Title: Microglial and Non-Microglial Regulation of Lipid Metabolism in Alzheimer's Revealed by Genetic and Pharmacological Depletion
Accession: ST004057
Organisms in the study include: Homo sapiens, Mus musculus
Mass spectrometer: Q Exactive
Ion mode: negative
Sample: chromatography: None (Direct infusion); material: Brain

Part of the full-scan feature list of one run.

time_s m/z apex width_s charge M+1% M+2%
108 855.500 6.2e4 8 - - -
109 534.952 6.0e4 6 - - -
109 786.521 2.4e5 13 1 60 -
109 809.933 9.6e4 6 - - -
109 784.482 7.8e4 4 - - -
109 659.061 6.7e4 19 - - -
109 763.522 6.1e4 9 - - -
110 858.922 1.0e5 19 - - -
110 908.636 8.0e4 44 - - -
110 880.532 7.2e4 6 - - -
110 588.500 6.6e4 22 - - -
110 902.930 6.5e4 8 - - -
110 553.086 6.4e4 8 - - -
110 671.140 6.2e4 3 - - -
110 776.956 6.1e4 17 - - -
110 748.520 1.6e5 10 - - -
110 817.574 7.0e4 50 - - -
111 776.554 9.6e4 34 - - -
111 776.545 8.7e4 24 - - -
111 652.039 6.7e4 10 - - -
111 960.930 6.3e4 3 - - -
112 798.555 1.7e5 15 - - -
113 780.513 1.8e5 19 - - -
113 870.553 8.7e4 5 - - -
113 793.530 7.9e4 5 - - -
113 991.911 6.3e4 6 - - -
113 813.517 6.2e4 24 - - -
113 768.388 6.2e4 11 - - -
114 552.955 6.0e4 13 - - -
115 848.650 9.3e4 60 - - -
115 700.948 6.2e4 4 - - -
115 739.506 6.1e4 6 - - -
116 780.563 7.2e4 4 - - -
116 619.285 6.8e4 26 - - -
116 553.086 6.1e4 6 - - -
117 787.525 1.3e5 15 - - -
117 866.652 8.4e4 19 - - -
117 828.483 8.1e4 11 - - -
120 625.940 8.1e4 39 - - -
120 835.015 6.4e4 14 - - -
121 836.939 6.2e4 12 - - -
121 734.951 6.0e4 11 - - -
121 808.926 6.8e4 14 - - -
122 748.522 1.8e5 32 - - -
122 761.513 6.6e4 35 - - -
122 806.565 6.4e4 18 - - -
122 737.532 6.3e4 18 - - -
122 893.616 6.3e4 5 - - -
122 670.955 6.2e4 4 - - -
123 682.473 6.4e4 10 - - -
124 570.945 7.0e4 10 - - -
127 793.530 7.3e4 79 - - -
127 577.259 6.6e4 11 - - -
128 888.555 6.9e4 37 - - -
128 880.609 6.5e4 28 - - -
129 786.522 2.3e5 20 1 55 -
129 648.045 6.3e4 3 - - -
130 876.582 8.5e4 36 - - -
131 500.959 2.3e5 3 - - -
131 786.943 1.8e5 5 - - -
131 838.934 1.2e5 24 - - -
131 834.945 1.0e5 12 - - -
131 836.939 1.0e5 13 - - -
131 734.951 8.9e4 16 - - -
131 620.958 8.8e4 19 - - -
131 988.924 8.2e4 28 - - -
131 634.957 7.7e4 3 - - -
131 971.920 7.6e4 3 - - -
131 681.064 7.1e4 11 - - -
131 902.930 7.0e4 12 - - -
131 834.573 6.8e4 21 - - -
131 602.951 6.8e4 3 - - -
131 639.017 6.6e4 20 - - -
131 920.608 6.6e4 17 - - -
131 600.972 6.5e4 8 - - -
131 645.126 6.4e4 3 - - -
131 790.971 6.4e4 8 - - -
131 597.068 6.4e4 16 - - -
131 785.041 6.3e4 3 - - -
131 767.093 6.3e4 13 - - -
131 552.971 8.7e4 9 - - -
131 552.955 8.4e4 4 - - -
131 776.938 8.1e4 28 - - -
131 705.944 7.2e4 17 - - -
131 659.061 7.0e4 5 - - -
131 782.523 6.4e4 5 - - -
131 712.034 6.3e4 11 - - -
131 684.003 6.3e4 5 - - -
131 880.532 6.1e4 8 - - -
131 602.968 6.1e4 12 - - -
132 798.555 1.7e5 36 - - -
132 832.510 7.1e4 6 - - -
133 661.531 6.9e4 24 - - -
133 855.500 6.5e4 3 - - -
134 849.495 7.7e4 37 - - -
135 809.932 8.2e4 30 - - -
135 676.944 6.4e4 8 - - -
135 827.490 6.1e4 61 - - -
136 701.410 6.4e4 9 - - -
136 821.624 6.3e4 23 - - -
138 643.444 6.9e4 4 - - -
138 941.915 6.4e4 9 - - -
139 758.929 6.1e4 20 - - -
139 520.949 7.3e4 16 - - -
139 820.620 6.2e4 43 - - -
139 764.937 6.1e4 14 - - -
141 552.971 6.5e4 6 - - -
141 760.944 6.5e4 9 - - -
141 743.056 6.0e4 7 - - -
142 787.524 1.3e5 12 - - -
142 821.625 7.0e4 5 - - -
142 670.955 6.7e4 6 - - -
142 707.098 6.4e4 9 - - -
143 892.577 6.4e4 25 - - -
143 661.531 6.3e4 6 - - -
145 726.941 6.3e4 5 - - -
146 855.500 7.2e4 24 - - -
146 859.519 6.2e4 6 - - -
146 787.525 1.0e5 8 - - -
146 838.624 6.5e4 73 - - -
147 748.521 1.4e5 25 - - -
147 817.574 7.0e4 64 - - -
148 763.521 6.8e4 23 - - -
153 776.555 1.1e5 76 - - -
155 798.554 1.6e5 4 - - -
155 991.911 6.8e4 25 - - -
157 758.929 6.9e4 7 - - -
157 787.526 1.2e5 12 - - -
157 778.474 7.2e4 41 - - -
157 780.563 6.3e4 7 - - -
159 888.555 7.6e4 53 - - -
159 881.513 6.7e4 44 - - -
160 776.545 8.6e4 28 - - -
160 834.945 7.4e4 14 - - -
160 823.558 7.4e4 78 - - -
160 552.955 6.1e4 15 - - -
161 798.555 1.4e5 10 - - -
162 806.565 6.3e4 25 - - -
168 798.555 1.3e5 8 - - -
170 882.525 9.2e4 7 - - -
171 848.650 7.6e4 37 - - -
172 748.522 1.4e5 23 - - -
177 798.555 1.4e5 4 - - -
178 941.915 6.6e4 11 - - -
178 758.930 6.5e4 12 - - -
178 782.524 6.1e4 45 - - -
180 619.285 6.6e4 45 - - -
183 560.451 6.2e4 2 - - -
183 743.437 6.0e4 9 - - -
184 739.506 6.3e4 108 - - -
186 528.306 7.0e4 40 - - -
186 984.914 6.7e4 15 - - -
186 538.956 2.3e5 13 - - -
186 852.934 2.0e5 13 - - -
186 738.942 1.6e5 13 - - -
186 888.932 1.6e5 14 - - -
186 618.963 1.5e5 14 - - -
186 570.961 1.2e5 13 - - -
186 520.965 1.1e5 13 - - -
186 634.958 8.7e4 13 - - -
186 818.949 8.7e4 16 - - -
186 920.608 7.4e4 21 - - -
186 810.940 7.1e4 46 - - -
186 610.448 7.1e4 3 - - -
186 660.444 7.0e4 10 - - -
186 850.605 6.5e4 3 - - -
186 801.499 6.5e4 5 - - -
186 843.430 6.3e4 6 - - -
187 870.553 7.4e4 37 - - -
188 886.936 6.8e4 17 - - -
188 736.930 6.4e4 13 - - -
188 518.969 1.3e5 13 - - -
188 734.951 1.1e5 13 - - -
188 902.930 8.7e4 14 - - -
188 884.942 7.4e4 17 - - -
188 718.940 6.3e4 13 - - -
189 780.514 1.9e5 25 - - -
189 876.426 6.6e4 6 - - -
189 798.555 1.9e5 15 - - -
190 776.546 9.2e4 15 - - -
190 570.945 1.2e5 14 - - -
190 971.920 9.4e4 14 - - -
190 952.909 7.7e4 13 - - -
190 745.434 6.8e4 53 - - -
190 834.572 6.7e4 8 - - -
190 758.930 6.6e4 19 - - -
191 743.437 7.1e4 16 - - -
191 952.929 1.6e5 13 - - -
191 918.924 1.5e5 13 - - -
191 755.940 1.3e5 14 - - -
191 550.976 8.0e4 18 - - -
192 741.059 6.3e4 15 - - -
193 787.525 1.3e5 35 - - -
193 838.935 1.2e5 13 - - -
193 627.376 8.0e4 58 - - -
193 849.495 7.9e4 40 - - -
193 728.979 6.3e4 12 - - -
193 937.918 6.1e4 14 - - -
193 652.948 1.8e5 13 - - -
193 748.522 1.6e5 12 - - -
